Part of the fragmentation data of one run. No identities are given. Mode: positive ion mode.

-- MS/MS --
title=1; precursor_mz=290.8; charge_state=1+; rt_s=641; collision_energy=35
- 206.8	100%

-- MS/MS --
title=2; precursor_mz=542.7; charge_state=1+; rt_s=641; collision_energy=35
- 290.8	12%
- 374.7	5%
- 458.6	100%

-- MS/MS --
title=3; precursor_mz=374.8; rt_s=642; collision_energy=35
- 290.7	100%

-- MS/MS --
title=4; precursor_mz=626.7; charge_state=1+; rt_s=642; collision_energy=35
- 458.5	18%
- 542.5	100%

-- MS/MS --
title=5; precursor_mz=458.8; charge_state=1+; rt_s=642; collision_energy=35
- 206.9	13%
- 290.7	100%
- 374.7	19%

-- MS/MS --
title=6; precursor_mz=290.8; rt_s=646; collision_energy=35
- 206.8	100%

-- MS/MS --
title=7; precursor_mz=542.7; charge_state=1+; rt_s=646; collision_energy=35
- 290.7	14%
- 374.7	6%
- 458.6	100%

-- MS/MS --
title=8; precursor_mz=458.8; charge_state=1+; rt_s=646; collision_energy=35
- 206.8	14%
- 290.7	100%
- 374.6	25%

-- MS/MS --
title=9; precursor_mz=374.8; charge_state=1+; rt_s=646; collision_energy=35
- 290.7	100%

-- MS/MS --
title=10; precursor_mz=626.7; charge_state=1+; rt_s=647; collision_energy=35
- 458.6	18%
- 542.5	100%

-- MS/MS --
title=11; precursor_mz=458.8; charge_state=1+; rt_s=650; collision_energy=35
- 206.8	13%
- 290.8	100%
- 374.6	25%

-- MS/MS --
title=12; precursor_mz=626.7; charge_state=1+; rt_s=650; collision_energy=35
- 458.5	16%
- 542.5	100%

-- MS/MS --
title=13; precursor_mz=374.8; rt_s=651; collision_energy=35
- 290.7	100%

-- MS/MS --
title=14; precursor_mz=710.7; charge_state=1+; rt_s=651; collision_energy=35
- 290.7	6%
- 458.5	24%
- 542.5	100%
- 626.4	21%

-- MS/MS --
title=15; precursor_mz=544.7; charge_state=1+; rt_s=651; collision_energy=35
- 290.8	9%
- 292.9	10%
- 376.7	6%
- 458.5	24%
- 459.9	35%
- 460.6	100%

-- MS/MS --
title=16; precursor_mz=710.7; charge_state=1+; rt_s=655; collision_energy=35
- 290.8	5%
- 458.5	25%
- 542.5	100%
- 626.4	21%

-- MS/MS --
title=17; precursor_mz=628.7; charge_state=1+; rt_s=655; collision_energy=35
- 458.5	5%
- 460.7	14%
- 542.5	16%
- 544.5	100%

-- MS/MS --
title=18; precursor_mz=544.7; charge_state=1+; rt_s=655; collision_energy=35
- 290.8	8%
- 292.8	9%
- 376.6	5%
- 458.6	23%
- 460.0	27%
- 460.6	100%

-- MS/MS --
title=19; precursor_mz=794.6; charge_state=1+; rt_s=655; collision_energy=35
- 290.7	5%
- 458.7	19%
- 542.5	100%
- 625.9	4%
- 626.5	35%
- 709.7	6%
- 710.4	55%

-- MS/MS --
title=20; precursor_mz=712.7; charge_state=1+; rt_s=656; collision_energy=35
- 290.7	6%
- 292.7	5%
- 458.5	15%
- 459.8	7%
- 460.7	22%
- 542.5	41%
- 543.7	37%
- 544.6	100%
- 626.4	5%
- 627.6	9%
- 628.4	24%

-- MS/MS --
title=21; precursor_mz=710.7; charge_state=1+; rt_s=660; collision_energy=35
- 290.7	6%
- 458.5	27%
- 542.5	100%
- 626.5	19%

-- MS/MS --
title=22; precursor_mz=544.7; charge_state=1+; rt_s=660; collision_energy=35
- 290.8	7%
- 292.8	9%
- 458.6	16%
- 460.5	100%

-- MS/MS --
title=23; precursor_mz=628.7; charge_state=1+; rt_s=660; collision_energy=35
- 458.6	5%
- 460.5	15%
- 542.5	13%
- 544.5	100%

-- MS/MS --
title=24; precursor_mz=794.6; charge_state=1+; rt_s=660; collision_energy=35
- 290.7	5%
- 458.6	19%
- 542.5	100%
- 626.3	41%
- 710.3	54%

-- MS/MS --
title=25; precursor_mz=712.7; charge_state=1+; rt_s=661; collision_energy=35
- 290.7	5%
- 458.6	13%
- 460.6	23%
- 542.5	37%
- 543.7	33%
- 544.6	100%
- 626.3	4%
- 627.5	10%
- 628.4	19%

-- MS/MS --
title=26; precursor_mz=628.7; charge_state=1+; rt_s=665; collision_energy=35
- 458.6	4%
- 460.7	13%
- 542.6	14%
- 544.5	100%

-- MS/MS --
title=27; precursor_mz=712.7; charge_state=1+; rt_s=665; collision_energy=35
- 458.5	13%
- 459.8	7%
- 460.7	21%
- 542.5	41%
- 543.7	38%
- 544.6	100%
- 626.4	5%
- 627.6	13%
- 628.5	23%

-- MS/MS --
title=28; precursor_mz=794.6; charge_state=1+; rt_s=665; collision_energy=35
- 290.9	5%
- 458.5	21%
- 542.0	7%
- 542.6	100%
- 626.5	41%
- 710.3	58%

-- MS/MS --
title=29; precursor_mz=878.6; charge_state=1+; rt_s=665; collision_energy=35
- 458.6	12%
- 542.7	100%
- 626.8	78%
- 710.1	49%
- 794.6	92%

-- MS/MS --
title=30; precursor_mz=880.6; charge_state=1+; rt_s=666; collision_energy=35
- 544.4	21%
- 629.0	21%
- 711.7	28%
- 712.3	100%
- 795.9	40%
- 796.7	51%

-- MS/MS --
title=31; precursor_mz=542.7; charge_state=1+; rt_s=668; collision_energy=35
- 290.8	13%
- 374.7	6%
- 458.5	100%

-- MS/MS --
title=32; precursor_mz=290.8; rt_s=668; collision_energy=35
- 206.8	100%

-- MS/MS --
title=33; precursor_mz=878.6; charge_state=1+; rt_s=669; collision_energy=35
- 290.8	12%
- 458.6	24%
- 542.5	83%
- 626.3	39%
- 710.3	92%
- 793.2	9%
- 794.2	100%
- 794.9	34%

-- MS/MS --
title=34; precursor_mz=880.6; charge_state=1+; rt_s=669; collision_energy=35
- 290.9	11%
- 458.6	12%
- 459.6	12%
- 542.7	22%
- 544.6	40%
- 627.7	21%
- 628.5	24%
- 711.9	31%
- 712.6	21%
- 794.6	19%
- 795.7	35%
- 796.4	100%

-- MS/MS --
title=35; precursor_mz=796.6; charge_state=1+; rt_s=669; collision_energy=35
- 290.8	11%
- 458.6	19%
- 459.9	5%
- 460.7	20%
- 542.5	65%
- 544.0	54%
- 544.6	100%
- 626.4	24%
- 627.5	21%
- 628.4	61%
- 710.3	23%
- 711.5	46%
- 712.4	94%

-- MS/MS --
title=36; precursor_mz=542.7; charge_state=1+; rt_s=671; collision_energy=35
- 290.8	12%
- 374.6	6%
- 458.5	100%

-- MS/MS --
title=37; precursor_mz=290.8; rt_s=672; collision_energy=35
- 206.8	100%

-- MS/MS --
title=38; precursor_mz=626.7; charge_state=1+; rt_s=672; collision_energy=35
- 458.5	17%
- 542.5	100%

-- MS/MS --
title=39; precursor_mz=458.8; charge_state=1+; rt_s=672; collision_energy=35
- 206.8	13%
- 290.8	100%
- 374.8	24%

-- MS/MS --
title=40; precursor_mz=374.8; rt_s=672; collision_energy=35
- 290.7	100%

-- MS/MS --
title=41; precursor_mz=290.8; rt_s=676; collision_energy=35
- 206.8	100%

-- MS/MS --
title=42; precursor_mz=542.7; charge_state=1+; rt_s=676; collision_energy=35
- 290.8	13%
- 374.6	7%
- 457.9	6%
- 458.6	100%

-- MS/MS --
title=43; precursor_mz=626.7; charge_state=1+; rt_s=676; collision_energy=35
- 458.6	15%
- 542.5	100%

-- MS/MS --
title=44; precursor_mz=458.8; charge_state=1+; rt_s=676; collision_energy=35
- 206.8	16%
- 290.7	100%
- 374.8	35%
- 398.7	5%

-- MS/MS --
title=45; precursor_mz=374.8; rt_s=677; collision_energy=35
- 290.8	100%
- 314.9	7%
- 356.9	8%

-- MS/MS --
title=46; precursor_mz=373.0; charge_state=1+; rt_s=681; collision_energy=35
- 192.9	100%
- 219.0	9%
- 281.0	33%
- 317.0	26%
- 355.0	8%

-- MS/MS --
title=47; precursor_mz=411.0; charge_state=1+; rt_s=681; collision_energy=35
- 230.9	100%
- 318.9	84%

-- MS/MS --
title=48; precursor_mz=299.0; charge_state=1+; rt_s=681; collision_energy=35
- 136.0	16%
- 136.9	15%
- 201.0	17%
- 212.8	9%
- 214.9	26%
- 239.1	6%
- 262.9	7%
- 281.0	100%

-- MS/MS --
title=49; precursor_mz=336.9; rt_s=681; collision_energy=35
- 156.8	10%
- 174.8	43%
- 262.0	7%
- 277.0	7%
- 318.9	100%

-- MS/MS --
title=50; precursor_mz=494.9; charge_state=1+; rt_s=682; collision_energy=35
- 411.1	100%

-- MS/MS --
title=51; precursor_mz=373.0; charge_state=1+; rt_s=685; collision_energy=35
- 193.0	100%
- 219.1	14%
- 281.0	28%
- 317.1	34%
- 355.0	6%

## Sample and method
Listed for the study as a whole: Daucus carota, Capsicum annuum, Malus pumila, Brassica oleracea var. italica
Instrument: LTQ-FT (Thermo Fisher Scientific)
Run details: isolate: KDRI2022_SE62_KP001; organism: Malus pumila; tissue: fruit
Title: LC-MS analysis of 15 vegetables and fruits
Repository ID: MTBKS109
